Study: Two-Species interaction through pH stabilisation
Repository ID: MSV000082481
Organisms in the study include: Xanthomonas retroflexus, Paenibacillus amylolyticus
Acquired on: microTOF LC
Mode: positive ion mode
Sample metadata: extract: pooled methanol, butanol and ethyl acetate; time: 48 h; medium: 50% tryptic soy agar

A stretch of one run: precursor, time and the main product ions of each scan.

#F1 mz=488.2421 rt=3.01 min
120.091   146; 129.110   65; 136.085   546; 147.082   80; 183.157   258; 211.151   310; 212.153   54; 217.136   84; 229.163   1000; 230.158   66; 233.136   489; 234.138   100; 235.149   220; 244.137   107; 245.134   537; 246.142   54; 261.130   344; 279.141   203

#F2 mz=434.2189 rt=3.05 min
110.083   698; 120.092   158; 129.113   545; 176.125   354; 207.159   220; 217.140   199; 221.147   132; 223.163   130; 224.183   113; 226.123   343; 234.130   137; 235.128   221; 244.136   147; 251.157   239; 263.144   1000; 264.144   223; 289.164   136; 302.158   133; 337.158   149; 351.253   143; 355.165   133; 364.181   124

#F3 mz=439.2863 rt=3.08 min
183.158   259; 211.152   212; 229.162   1000; 230.164   112; 326.212   617; 327.214   122

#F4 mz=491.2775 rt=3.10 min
136.086   281; 229.162   1000; 230.166   150; 235.150   179; 244.136   61; 245.135   108

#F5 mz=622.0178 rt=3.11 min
169.134   70; 198.133   68; 217.098   76; 226.129   151; 229.152   80; 267.946   84; 269.945   106; 274.938   90; 287.952   104; 289.951   151; 290.934   90; 331.964   157; 351.964   74; 393.974   287; 413.978   171; 415.975   299; 455.991   197; 475.994   269; 477.989   354; 540.007   1000; 541.008   130; 558.015   325

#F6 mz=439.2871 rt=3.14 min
183.157   311; 211.152   286; 229.162   1000; 230.164   149; 326.212   719; 327.216   127

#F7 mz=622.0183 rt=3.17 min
126.002   79; 183.154   84; 197.135   122; 211.151   85; 263.144   75; 269.942   89; 280.176   84; 287.955   78; 289.945   117; 290.939   77; 331.959   203; 351.963   127; 391.965   74; 393.974   222; 413.979   166; 415.979   143; 455.988   164; 475.998   139; 477.992   348; 540.006   1000; 541.012   84; 558.018   272

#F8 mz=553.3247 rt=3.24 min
200.147   252; 228.139   66; 229.162   906; 230.164   122; 326.212   1000; 327.215   229

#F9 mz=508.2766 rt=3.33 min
120.092   129; 136.086   559; 137.089   100; 155.092   259; 171.086   89; 183.157   422; 211.153   103; 217.141   305; 226.161   106; 229.161   1000; 230.163   240; 233.137   176; 240.175   99; 244.172   530; 245.139   121; 249.168   132; 252.142   239; 261.132   114; 302.172   89; 337.228   612; 338.229   122; 365.221   218

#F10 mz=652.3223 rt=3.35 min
136.084   67; 183.158   125; 211.153   351; 212.150   66; 229.163   115; 233.137   134; 240.143   54; 244.145   71; 261.129   115; 279.140   1000; 280.144   123; 356.196   85; 374.209   77; 442.203   89; 443.203   56

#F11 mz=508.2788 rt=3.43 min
120.091   115; 136.086   584; 147.121   112; 155.091   547; 183.158   397; 217.140   478; 218.143   99; 226.161   117; 233.136   229; 240.178   182; 244.172   938; 245.144   183; 252.141   378; 261.131   266; 302.163   109; 304.698   113; 337.227   1000; 338.231   125; 365.223   367; 366.222   95; 399.206   76; 484.291   90

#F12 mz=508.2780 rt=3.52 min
120.091   157; 136.084   487; 147.122   132; 155.092   441; 183.158   393; 217.141   775; 218.145   90; 226.163   150; 233.136   319; 240.178   205; 244.173   1000; 245.142   231; 252.141   325; 253.141   83; 261.132   312; 304.696   142; 337.227   977; 338.228   139; 365.220   473; 366.226   89; 399.199   101; 484.290   122

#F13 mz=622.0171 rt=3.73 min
120.093   104; 189.095   129; 229.156   88; 229.925   104; 233.170   256; 261.164   140; 289.946   146; 290.933   194; 318.185   221; 329.970   94; 331.956   289; 351.964   151; 393.974   280; 413.977   275; 415.977   133; 455.988   235; 457.986   88; 475.994   276; 477.990   421; 540.007   1000; 541.010   179; 558.015   300

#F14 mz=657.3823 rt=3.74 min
171.158   75; 197.136   44; 199.152   172; 263.146   587; 264.148   94; 360.195   1000; 361.199   239

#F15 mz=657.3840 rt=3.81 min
171.158   81; 197.136   55; 199.153   114; 263.145   518; 264.148   105; 360.195   1000; 361.198   259

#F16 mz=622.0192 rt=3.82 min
120.089   110; 189.093   176; 233.170   245; 245.946   78; 261.163   230; 269.941   114; 289.946   105; 290.933   106; 291.947   89; 318.186   284; 331.957   215; 333.950   86; 351.966   92; 393.975   290; 413.979   152; 415.975   168; 455.988   137; 475.991   191; 477.988   389; 540.005   1000; 541.007   156; 558.014   300

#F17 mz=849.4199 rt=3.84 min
183.156   41; 244.136   317; 245.136   83; 341.186   1000; 342.191   189; 360.193   71; 474.209   131; 475.217   40; 488.252   45; 530.793   71; 684.347   122; 685.353   41

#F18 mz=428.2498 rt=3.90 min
169.141   434; 171.122   322; 181.106   63; 197.137   453; 198.140   53; 199.117   418; 200.119   57; 236.143   62; 263.146   485; 264.151   78; 279.176   63; 280.172   234; 296.201   319; 297.204   61; 298.182   1000; 299.183   121; 360.194   67; 369.251   132; 370.257   59; 379.240   55; 397.246   457; 398.252   118

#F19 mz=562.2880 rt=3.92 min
120.091   216; 129.114   117; 169.142   115; 181.107   97; 197.142   86; 209.101   73; 217.140   117; 226.161   304; 244.144   81; 245.136   77; 261.133   77; 263.144   1000; 264.148   147; 274.164   85; 292.171   58; 317.176   70; 326.175   199; 355.214   96; 373.228   162; 389.221   134; 536.281   174; 537.295   71

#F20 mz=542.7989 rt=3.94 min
119.092   46; 120.093   46; 129.112   51; 136.085   60; 169.143   242; 197.136   260; 213.100   78; 217.139   81; 226.161   60; 230.121   231; 231.127   46; 240.142   50; 263.145   1000; 264.147   217; 266.124   44; 280.168   75; 296.203   181; 298.181   100; 331.164   116; 360.194   431; 361.199   128; 397.247   50

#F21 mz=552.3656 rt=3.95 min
183.158   303; 211.152   429; 212.154   62; 229.162   1000; 230.164   150; 324.232   68

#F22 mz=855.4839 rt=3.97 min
169.141   41; 197.136   61; 199.117   94; 263.145   263; 264.148   44; 280.172   46; 296.202   104; 298.181   281; 341.187   80; 360.194   1000; 361.197   275; 362.199   41; 369.253   76; 395.263   46; 397.246   451; 398.247   126; 468.318   84; 478.302   60; 496.313   271; 497.314   87

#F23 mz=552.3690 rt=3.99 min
183.157   250; 211.152   475; 212.154   56; 229.162   1000; 230.165   113; 306.223   40; 324.232   80

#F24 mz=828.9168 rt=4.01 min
115.097   44; 198.131   43; 209.100   71; 226.127   198; 244.135   305; 245.136   60; 296.166   46; 323.177   90; 341.186   1000; 342.190   158; 395.230   107; 406.211   73; 434.204   184; 436.255   55; 526.269   89; 531.260   65; 645.345   63; 673.336   86; 674.342   48

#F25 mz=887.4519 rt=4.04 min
136.086   114; 155.091   155; 183.158   222; 211.153   134; 217.140   79; 233.135   160; 245.134   99; 252.141   220; 261.130   165; 263.145   121; 268.172   86; 337.228   677; 338.227   138; 365.222   904; 366.225   239; 408.193   101; 480.283   1000; 481.287   216; 505.244   69; 562.269   73; 627.357   107; 772.406   104

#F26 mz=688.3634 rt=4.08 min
116.082   134; 127.096   90; 155.090   226; 169.142   1000; 170.143   127; 197.135   229; 241.090   104; 254.154   95; 255.110   82; 263.145   90; 274.160   74; 302.156   91; 310.215   107; 338.140   946; 339.140   115; 385.218   113; 393.219   77; 409.211   651; 410.227   150; 437.205   590; 438.207   160; 573.318   93

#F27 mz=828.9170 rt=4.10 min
115.098   61; 181.106   50; 198.132   51; 209.100   73; 226.126   248; 244.136   384; 245.135   79; 296.168   47; 323.176   91; 341.186   1000; 342.189   202; 367.238   43; 395.231   122; 406.211   93; 434.205   202; 435.207   59; 436.253   57; 526.271   109; 531.257   79; 645.345   56; 673.339   102; 674.344   58

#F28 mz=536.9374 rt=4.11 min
120.091   163; 129.113   606; 136.087   287; 169.139   307; 195.121   136; 197.136   165; 215.125   147; 217.140   300; 226.162   496; 227.164   119; 240.142   239; 241.127   157; 245.132   277; 261.120   135; 263.144   1000; 264.152   236; 326.176   299; 355.200   116; 371.196   139; 376.175   112; 389.199   241; 502.258   120

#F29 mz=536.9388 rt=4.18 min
120.092   150; 129.113   337; 136.085   224; 169.142   323; 195.120   97; 197.138   113; 209.099   95; 215.129   90; 217.140   296; 226.162   441; 240.142   256; 245.137   203; 258.155   79; 261.120   85; 263.144   1000; 264.150   133; 326.176   164; 355.200   80; 371.191   151; 372.167   89; 376.175   82; 389.204   242

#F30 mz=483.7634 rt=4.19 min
140.079   171; 169.142   841; 170.145   79; 185.101   75; 197.136   726; 198.139   70; 263.145   1000; 264.147   230; 266.118   75; 292.134   203; 294.188   128; 296.202   730; 297.206   159; 310.144   281; 360.195   364; 361.200   76; 367.275   93; 381.217   230; 393.254   209; 395.268   302; 396.273   80; 409.209   296
